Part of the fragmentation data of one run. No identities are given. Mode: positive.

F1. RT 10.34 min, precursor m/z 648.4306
mz_array = [123.0385, 137.0534, 181.0812, 193.0768, 197.0746, 209.0725, 255.1148, 329.1487, 585.5064, 631.1544, 631.9085, 633.4144, 633.6689, 633.9159, 644.9251, 645.1730, 645.3872, 645.4280, 645.5252, 645.6736, 648.4295]
intensity_array = [1, 1, 1, 1, 1, 1, 1, 1, 1, 1, 1, 1, 1, 1, 3, 2, 1, 1, 1, 1, 100]

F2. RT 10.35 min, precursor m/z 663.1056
mz_array = [123.0395, 137.0530, 158.9617, 177.0857, 181.0798, 195.0932, 197.0737, 209.0749, 211.0918, 223.0879, 226.9459, 237.1048, 253.1016, 255.1140, 293.1336, 329.1505, 369.1875, 437.2078, 563.3676, 633.4120, 644.6738, 644.9242, 659.1797, 659.4332, 659.5303, 659.6858, 659.9323, 660.1849, 660.4323, 661.4288, 663.1042]
intensity_array = [3, 2, 3, 1, 2, 1, 3, 1, 2, 1, 2, 2, 1, 2, 1, 2, 1, 1, 1, 1, 2, 1, 1, 6, 1, 9, 7, 3, 2, 2, 100]

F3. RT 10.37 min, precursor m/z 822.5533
mz_array = [804.1885, 804.5305, 804.8600, 818.8666, 819.2015, 819.5346, 819.8675, 820.0295, 820.2056, 820.2798, 820.5343, 820.7809, 821.0400, 822.5535]
intensity_array = [1, 1, 1, 5, 10, 7, 5, 1, 2, 2, 2, 1, 1, 100]

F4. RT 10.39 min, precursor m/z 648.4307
mz_array = [644.9252, 648.4307]
intensity_array = [1, 100]

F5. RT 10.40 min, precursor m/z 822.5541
mz_array = [804.1945, 804.5266, 804.8572, 818.8668, 819.2014, 819.5365, 819.8709, 820.0316, 820.2060, 820.2827, 820.5342, 820.7852, 821.0332, 822.5545]
intensity_array = [1, 1, 1, 5, 8, 6, 3, 1, 2, 2, 2, 1, 1, 100]

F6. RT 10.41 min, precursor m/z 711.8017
mz_array = [123.0390, 137.0543, 181.0794, 195.0968, 200.9475, 226.9472, 237.1088, 648.0989, 678.6856, 678.9427, 680.9479, 681.1956, 681.4499, 691.9553, 692.2039, 692.4564, 692.7059, 692.9584, 693.1993, 708.4419, 708.9260, 709.4336, 709.4814, 711.8035]
intensity_array = [2, 1, 1, 1, 2, 1, 2, 1, 1, 1, 2, 3, 2, 5, 8, 9, 5, 2, 1, 1, 1, 1, 1, 100]

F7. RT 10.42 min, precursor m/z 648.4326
mz_array = [123.0395, 197.0763, 329.1521, 644.9240, 645.1776, 645.4227, 645.6672, 648.4325]
intensity_array = [1, 1, 1, 1, 1, 1, 1, 100]

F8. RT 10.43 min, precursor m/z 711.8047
mz_array = [123.0393, 137.0555, 181.0811, 197.0747, 200.9475, 209.0741, 235.1269, 237.1066, 255.1156, 267.1147, 295.1456, 311.1411, 329.1532, 670.1946, 678.6887, 680.9530, 681.1932, 681.4484, 681.7013, 691.9551, 692.2065, 692.4571, 692.7087, 692.9593, 693.2153, 709.4496, 711.8048]
intensity_array = [2, 1, 2, 3, 3, 2, 1, 2, 1, 1, 1, 1, 2, 1, 1, 2, 2, 1, 1, 7, 10, 7, 5, 2, 1, 1, 100]

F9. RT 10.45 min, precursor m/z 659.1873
mz_array = [123.0394, 137.0560, 158.9613, 179.0651, 181.0799, 193.0801, 195.0989, 197.0739, 209.0741, 223.0906, 226.9467, 235.1326, 253.1026, 253.1351, 255.1161, 267.1180, 293.1699, 313.1571, 329.1536, 341.1468, 447.2865, 645.4175, 656.4199, 656.5639, 656.6738, 656.9267, 657.0719, 657.1752, 657.3636, 657.4268, 657.5359, 657.5734, 659.1857]
intensity_array = [8, 5, 4, 3, 5, 4, 3, 6, 4, 4, 3, 3, 4, 2, 4, 3, 3, 2, 3, 3, 3, 4, 19, 3, 39, 30, 3, 15, 6, 14, 8, 6, 100]

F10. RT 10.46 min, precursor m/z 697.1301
mz_array = [123.0398, 158.9621, 181.0815, 193.0793, 197.0747, 209.0741, 223.0918, 226.9480, 237.1044, 329.1570, 351.1693, 648.4323, 648.7687, 649.1039, 678.4377, 678.6857, 678.9377, 679.1900, 680.9483, 681.2012, 681.4506, 681.7025, 681.9526, 682.2082, 694.1461, 695.2078, 695.3506, 695.4598, 697.1302]
intensity_array = [3, 1, 2, 1, 1, 1, 1, 2, 2, 1, 1, 3, 4, 2, 2, 2, 2, 1, 10, 19, 14, 7, 3, 2, 1, 2, 2, 7, 100]

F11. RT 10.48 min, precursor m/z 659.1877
mz_array = [123.0390, 137.0535, 138.0612, 181.0809, 195.0987, 197.0757, 209.0748, 211.0889, 221.1097, 237.1075, 253.1370, 255.1143, 313.1599, 329.1546, 353.1542, 409.2576, 438.2812, 645.4136, 645.6639, 655.5558, 656.4199, 656.5545, 656.6714, 656.9240, 657.0900, 657.1731, 657.3582, 657.4259, 657.5052, 657.5626, 657.6835, 659.1863]
intensity_array = [6, 2, 2, 3, 2, 4, 3, 2, 2, 3, 2, 3, 2, 5, 2, 3, 2, 3, 4, 2, 23, 3, 36, 28, 3, 18, 2, 17, 3, 6, 3, 100]

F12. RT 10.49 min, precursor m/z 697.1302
mz_array = [121.0601, 123.0395, 132.9846, 158.9606, 193.0809, 195.0947, 197.0760, 209.0800, 226.9473, 251.1205, 255.1163, 323.1436, 329.1526, 341.1551, 678.4323, 678.6896, 678.9378, 680.9503, 681.1987, 681.4523, 681.7037, 681.9515, 694.4879, 695.3221, 695.4605, 695.5448, 697.1301]
intensity_array = [2, 3, 1, 2, 1, 1, 1, 1, 3, 2, 1, 1, 2, 1, 2, 2, 3, 9, 17, 13, 7, 2, 1, 2, 10, 1, 100]

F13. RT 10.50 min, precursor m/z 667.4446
mz_array = [123.0388, 137.0559, 181.0810, 195.0968, 200.9508, 226.9473, 237.1077, 251.1202, 255.1162, 648.0997, 648.1757, 648.4330, 648.7726, 667.4446]
intensity_array = [3, 1, 1, 1, 1, 2, 1, 1, 1, 3, 1, 3, 1, 100]

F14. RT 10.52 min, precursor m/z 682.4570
mz_array = [123.0385, 137.0558, 181.0807, 195.0982, 197.0755, 209.0759, 223.0865, 226.9475, 237.1060, 253.1377, 325.1579, 381.1812, 645.6685, 667.4334, 669.9426, 670.1952, 670.4420, 670.6922, 670.9531, 678.9370, 679.1892, 679.4447, 680.4423, 680.7020, 680.9500, 682.4557]
intensity_array = [3, 3, 3, 2, 4, 3, 2, 2, 3, 2, 2, 2, 2, 2, 6, 9, 5, 2, 2, 4, 4, 5, 3, 3, 68, 100]

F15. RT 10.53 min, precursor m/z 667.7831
mz_array = [123.0400, 137.0554, 158.9618, 193.0826, 195.0963, 226.9482, 237.1065, 648.1033, 648.4324, 667.7825]
intensity_array = [1, 1, 1, 1, 1, 1, 1, 1, 1, 100]

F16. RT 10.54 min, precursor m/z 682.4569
mz_array = [123.0410, 137.0549, 181.0809, 193.0819, 197.0751, 209.0746, 211.0905, 221.1121, 226.9490, 237.1072, 253.1379, 329.1540, 381.1819, 667.4341, 667.6792, 669.9452, 670.1948, 670.4476, 670.6976, 670.9534, 679.4548, 680.4571, 680.7086, 680.9518, 682.4573]
intensity_array = [4, 3, 3, 2, 3, 2, 2, 2, 3, 2, 2, 2, 2, 3, 2, 7, 5, 5, 3, 2, 4, 4, 3, 56, 100]

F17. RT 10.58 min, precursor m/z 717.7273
mz_array = [123.0394, 137.0555, 181.0829, 183.0608, 197.0771, 209.0789, 237.1051, 255.1162, 667.4471, 667.7923, 668.4468, 668.7932, 681.2056, 681.4528, 696.7982, 703.9561, 704.2105, 704.4576, 704.6997, 706.4716, 706.7225, 714.1522, 714.2223, 714.5913, 714.9634, 715.2128, 715.4670, 715.6087, 715.7148, 715.8068, 715.9629, 716.1472, 717.7283]
intensity_array = [3, 3, 3, 2, 3, 2, 2, 2, 2, 2, 2, 2, 3, 3, 2, 3, 4, 2, 2, 2, 3, 2, 2, 2, 8, 18, 13, 3, 6, 3, 4, 27, 100]

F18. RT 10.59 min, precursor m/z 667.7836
mz_array = [123.0415, 667.7837]
intensity_array = [1, 100]

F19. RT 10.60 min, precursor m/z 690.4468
mz_array = [123.0409, 137.0546, 181.0832, 197.0774, 209.0773, 226.9484, 237.1077, 255.1172, 329.1532, 387.1953, 667.4486, 667.7839, 668.1193, 668.4532, 668.7853, 669.9470, 670.1997, 670.4508, 670.7008, 670.9475, 671.1924, 686.7968, 687.1315, 687.4639, 687.5809]
intensity_array = [3, 3, 2, 5, 2, 2, 3, 3, 4, 2, 92, 100, 66, 26, 10, 5, 8, 8, 4, 3, 3, 3, 3, 4, 3]

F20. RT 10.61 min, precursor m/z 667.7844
mz_array = [666.7777, 667.1119, 667.4493, 667.6877, 667.7838, 667.9315, 668.1187]
intensity_array = [1, 1, 93, 1, 100, 1, 65]

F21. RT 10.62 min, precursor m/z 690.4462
mz_array = [123.0399, 137.0552, 181.0814, 195.0965, 197.0764, 223.0928, 226.9495, 237.1070, 255.1167, 329.1534, 369.1861, 385.1796, 667.4496, 667.7845, 668.1184, 668.4512, 668.7888, 669.1180, 669.9464, 670.2028, 670.4500, 670.7007, 670.9431, 671.1887, 686.7916, 687.1323, 687.4630, 687.5801, 687.7994, 688.5985]
intensity_array = [3, 3, 2, 3, 2, 2, 3, 3, 3, 4, 2, 2, 87, 100, 62, 27, 13, 4, 4, 8, 8, 6, 2, 3, 5, 6, 5, 4, 3, 2]

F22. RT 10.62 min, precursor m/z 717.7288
mz_array = [123.0392, 179.0670, 181.0843, 209.0760, 237.1064, 667.4475, 667.7826, 682.1914, 703.9494, 704.2071, 704.4595, 706.4760, 706.7166, 714.4641, 714.9685, 715.2139, 715.3416, 715.4684, 715.6175, 715.7176, 715.7910, 715.9591, 716.1476, 717.7278]
intensity_array = [2, 2, 2, 2, 2, 5, 3, 2, 3, 4, 2, 4, 3, 2, 4, 6, 2, 7, 2, 5, 3, 3, 85, 100]

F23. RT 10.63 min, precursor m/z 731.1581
mz_array = [123.0406, 137.0553, 163.0694, 181.0824, 197.0758, 226.9503, 329.1531, 695.7106, 695.9634, 715.2170, 717.4751, 717.7279, 717.9799, 718.2283, 718.4799, 718.7287, 727.4753, 727.6108, 727.9924, 728.4842, 728.6132, 728.7349, 728.8305, 728.9852, 729.0865, 729.2355, 729.3899, 729.4879, 729.5878, 731.1567]
intensity_array = [3, 2, 2, 3, 2, 2, 2, 2, 2, 2, 7, 13, 8, 4, 3, 2, 2, 2, 2, 44, 2, 75, 2, 70, 2, 41, 3, 19, 3, 100]

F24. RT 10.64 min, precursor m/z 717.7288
mz_array = [123.0409, 137.0572, 181.0812, 226.9494, 255.1182, 329.1540, 667.4489, 667.7853, 682.4404, 704.4608, 704.7140, 706.4698, 706.7198, 714.6030, 714.9631, 715.2154, 715.4744, 715.5910, 715.7236, 716.1482, 717.7295]
intensity_array = [3, 3, 2, 2, 3, 2, 4, 4, 2, 2, 2, 3, 2, 3, 5, 6, 5, 3, 2, 100, 94]

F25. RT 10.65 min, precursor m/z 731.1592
mz_array = [123.0409, 137.0552, 181.0807, 197.0772, 209.0794, 226.9499, 237.1072, 255.1168, 329.1542, 695.4661, 695.9663, 717.4780, 717.7278, 717.9805, 718.2310, 718.4778, 727.4988, 727.6234, 727.9964, 728.4862, 728.6320, 728.7360, 728.8250, 728.9865, 729.0921, 729.2379, 729.3400, 729.4882, 729.6050, 731.1589]
intensity_array = [4, 2, 4, 2, 2, 2, 2, 3, 3, 2, 2, 13, 16, 14, 6, 3, 2, 2, 2, 64, 2, 90, 2, 85, 2, 53, 4, 27, 4, 100]

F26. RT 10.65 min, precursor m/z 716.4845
mz_array = [123.0405, 137.0561, 193.0810, 195.0967, 197.0760, 209.0770, 237.1098, 253.1018, 255.1208, 329.1562, 655.5991, 667.4533, 667.7836, 668.1230, 668.4537, 682.1993, 695.7187, 695.9670, 696.2141, 696.4736, 704.2075, 713.3524, 713.4554, 713.6057, 714.2202, 714.4477, 714.5846, 714.9645, 716.4832]
intensity_array = [4, 2, 1, 2, 3, 1, 1, 2, 2, 2, 2, 2, 9, 5, 2, 2, 2, 7, 5, 2, 2, 1, 2, 4, 2, 2, 1, 3, 100]

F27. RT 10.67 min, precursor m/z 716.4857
mz_array = [123.0408, 137.0557, 181.0828, 193.0818, 195.0974, 197.0769, 209.0801, 223.0920, 226.9497, 237.1097, 255.1191, 341.1598, 667.4537, 667.7839, 668.1199, 668.4529, 682.1968, 695.7271, 695.9702, 696.2231, 696.4664, 713.3554, 713.4543, 713.6320, 713.9999, 714.4745, 714.5976, 714.9688, 716.4844]
intensity_array = [6, 2, 2, 2, 2, 2, 1, 1, 2, 3, 2, 2, 3, 5, 3, 2, 2, 2, 6, 4, 2, 2, 2, 2, 1, 2, 2, 2, 100]

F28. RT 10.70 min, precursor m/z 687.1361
mz_array = [123.0407, 137.0558, 181.0825, 193.0843, 195.0982, 197.0769, 211.0932, 226.9528, 235.1257, 237.1101, 329.1549, 369.1873, 381.1928, 387.1992, 667.4547, 667.7888, 668.1227, 668.4586, 669.9531, 670.2017, 670.4518, 670.7074, 670.9426, 671.1901, 671.4446, 671.6920, 684.4625, 684.6445, 684.7137, 684.9658, 685.2181, 685.3656, 685.4523, 685.5813, 687.1358]
intensity_array = [2, 2, 1, 1, 2, 2, 1, 2, 1, 1, 3, 1, 1, 1, 11, 8, 5, 2, 2, 3, 3, 1, 2, 3, 3, 2, 11, 1, 16, 14, 8, 2, 6, 2, 100]

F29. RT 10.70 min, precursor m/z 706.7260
mz_array = [123.0416, 137.0562, 158.9656, 181.0828, 193.0878, 197.0792, 200.9517, 209.0792, 211.0935, 226.9506, 237.1089, 255.1192, 329.1536, 363.1818, 670.4519, 670.9402, 671.1901, 686.1312, 686.4630, 686.7996, 687.1352, 687.4713, 687.8067, 688.1404, 693.2081, 695.4735, 703.4786, 703.5676, 703.9672, 704.2104, 704.4622, 704.7078, 704.9606, 705.2148, 706.7266]
intensity_array = [4, 2, 1, 2, 1, 4, 3, 2, 2, 3, 2, 2, 3, 1, 1, 2, 2, 3, 3, 18, 17, 11, 5, 2, 2, 3, 2, 1, 3, 4, 4, 2, 2, 1, 100]

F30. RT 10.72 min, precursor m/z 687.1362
mz_array = [123.0414, 181.0812, 195.0995, 197.0780, 237.1105, 255.1207, 329.1587, 667.4542, 667.7878, 668.1228, 669.9510, 670.1978, 670.4554, 670.7019, 670.9459, 671.1912, 671.4455, 671.6979, 684.4609, 684.5737, 684.7120, 684.9638, 685.2151, 685.3757, 685.4555, 685.5865, 687.1353]
intensity_array = [2, 1, 1, 1, 1, 1, 1, 2, 3, 1, 1, 1, 2, 1, 1, 2, 1, 1, 7, 1, 11, 10, 6, 1, 4, 1, 100]

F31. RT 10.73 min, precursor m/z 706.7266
mz_array = [123.0420, 137.0573, 181.0829, 183.0613, 195.0983, 197.0775, 200.9505, 226.9501, 255.1203, 295.1533, 329.1581, 387.1932, 399.1973, 403.1929, 670.1993, 670.4498, 670.9532, 686.1295, 686.4670, 686.8008, 687.1359, 687.4702, 687.8035, 688.1388, 692.9610, 695.4720, 695.7183, 695.9708, 703.4724, 703.9664, 704.2112, 704.3235, 704.4564, 704.7120, 706.7260]
intensity_array = [3, 2, 2, 1, 1, 2, 1, 3, 2, 2, 2, 1, 1, 2, 1, 1, 1, 3, 2, 43, 42, 20, 8, 4, 2, 2, 2, 1, 1, 2, 3, 1, 3, 2, 100]

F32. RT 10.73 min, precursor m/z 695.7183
mz_array = [123.0404, 137.0584, 158.9633, 181.0841, 193.0816, 195.0985, 197.0784, 209.0774, 226.9507, 253.1022, 255.1207, 267.1208, 295.1494, 311.1441, 323.1407, 329.1575, 387.2028, 659.1863, 659.4490, 660.1875, 660.4437, 681.2164, 681.4591, 682.2012, 682.4520, 682.6985, 684.4580, 692.4691, 692.9519, 693.2048, 693.4656, 693.7115, 693.9507, 695.7194]
intensity_array = [6, 3, 2, 3, 2, 2, 3, 2, 4, 3, 2, 3, 2, 2, 2, 3, 2, 2, 2, 2, 2, 2, 2, 2, 2, 2, 2, 4, 6, 8, 8, 4, 3, 100]

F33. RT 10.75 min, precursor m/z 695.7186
mz_array = [123.0403, 137.0566, 179.0669, 181.0801, 195.1009, 197.0782, 209.0781, 211.0960, 221.1125, 226.9498, 237.1078, 253.1416, 255.1180, 329.1555, 659.4412, 681.4629, 682.1997, 682.7040, 692.1313, 692.2095, 692.4712, 692.7098, 692.9539, 693.2053, 693.4618, 693.7066, 695.7196]
intensity_array = [4, 2, 2, 2, 2, 2, 2, 2, 2, 2, 3, 2, 2, 2, 2, 2, 3, 2, 2, 2, 2, 3, 2, 5, 7, 2, 100]

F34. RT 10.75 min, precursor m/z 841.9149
mz_array = [181.0846, 197.0799, 226.9487, 255.1163, 362.9304, 430.9153, 496.3252, 794.2048, 794.5536, 794.8751, 822.2284, 822.5688, 822.9001, 823.2343, 823.5710, 823.7995, 823.9172, 824.2342, 832.2554, 838.1111, 838.2449, 838.3771, 838.5661, 838.7810, 838.8905, 839.2393, 839.5652, 841.9145]
intensity_array = [1, 1, 2, 1, 1, 1, 1, 1, 1, 1, 5, 5, 4, 2, 1, 1, 1, 1, 1, 1, 1, 1, 1, 1, 1, 1, 1, 100]

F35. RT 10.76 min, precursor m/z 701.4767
mz_array = [123.0401, 137.0596, 158.9632, 181.0829, 193.0839, 195.0973, 197.0776, 207.0996, 209.0785, 226.9516, 237.1084, 255.1186, 311.1446, 329.1567, 341.1560, 369.1951, 671.1867, 681.4656, 681.9499, 682.4494, 682.6990, 684.4653, 684.7103, 684.9667, 685.2137, 685.4595, 698.4738, 698.6544, 698.9678, 699.4720, 699.5861, 699.6235, 699.9750, 701.4767]
intensity_array = [4, 2, 4, 2, 3, 2, 4, 2, 3, 8, 3, 3, 2, 3, 3, 2, 2, 2, 2, 2, 2, 4, 6, 7, 4, 2, 2, 6, 2, 4, 4, 4, 4, 100]

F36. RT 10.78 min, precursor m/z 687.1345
mz_array = [123.0404, 684.4629, 684.7115, 684.9619, 685.2130, 685.4545, 687.1344]
intensity_array = [1, 4, 5, 5, 3, 2, 100]

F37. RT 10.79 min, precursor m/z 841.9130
mz_array = [123.0409, 209.0777, 226.9487, 255.1211, 362.9238, 794.5315, 817.3806, 822.2276, 822.5647, 822.9011, 823.2320, 823.5526, 823.8031, 824.2944, 826.1491, 829.9601, 837.9619, 838.2383, 838.3953, 838.5480, 839.5630, 839.6967, 841.9135]
intensity_array = [1, 1, 2, 1, 1, 1, 1, 3, 3, 1, 1, 1, 1, 1, 1, 1, 1, 1, 1, 2, 1, 1, 100]

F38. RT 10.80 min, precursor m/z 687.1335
mz_array = [684.4592, 684.7110, 684.9612, 685.2130, 685.4547, 687.1338]
intensity_array = [4, 6, 5, 3, 2, 100]

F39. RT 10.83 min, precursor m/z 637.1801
mz_array = [90.9764, 123.0411, 137.0565, 158.9614, 165.0492, 179.0668, 181.0799, 193.0816, 195.0987, 197.0753, 209.0754, 221.1120, 226.9486, 233.1121, 235.1289, 237.1072, 251.1218, 255.1193, 271.1189, 277.1734, 295.1494, 311.1422, 329.1519, 341.1532, 634.1619, 634.2180, 634.4250, 635.3540, 637.1801]
intensity_array = [3, 5, 4, 9, 3, 2, 4, 4, 2, 3, 4, 3, 12, 2, 2, 4, 2, 4, 2, 2, 2, 2, 7, 2, 2, 2, 4, 2, 100]

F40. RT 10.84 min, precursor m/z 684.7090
mz_array = [123.0400, 137.0567, 181.0812, 193.0845, 197.0774, 226.9478, 237.1075, 253.1006, 255.1183, 267.1191, 323.1486, 409.2603, 670.9460, 681.2078, 681.4473, 681.7817, 681.9417, 682.1295, 682.1913, 682.4466, 684.7097]
intensity_array = [8, 6, 4, 4, 3, 3, 4, 4, 4, 3, 3, 3, 3, 4, 7, 4, 6, 3, 4, 6, 100]

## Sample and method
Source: Mus musculus
Instrument: maXis
Preparation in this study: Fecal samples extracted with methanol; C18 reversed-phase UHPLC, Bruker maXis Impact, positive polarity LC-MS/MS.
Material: feces
Method: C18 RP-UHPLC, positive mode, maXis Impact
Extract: methanol
Project: SEED Mouse Fecal
Repository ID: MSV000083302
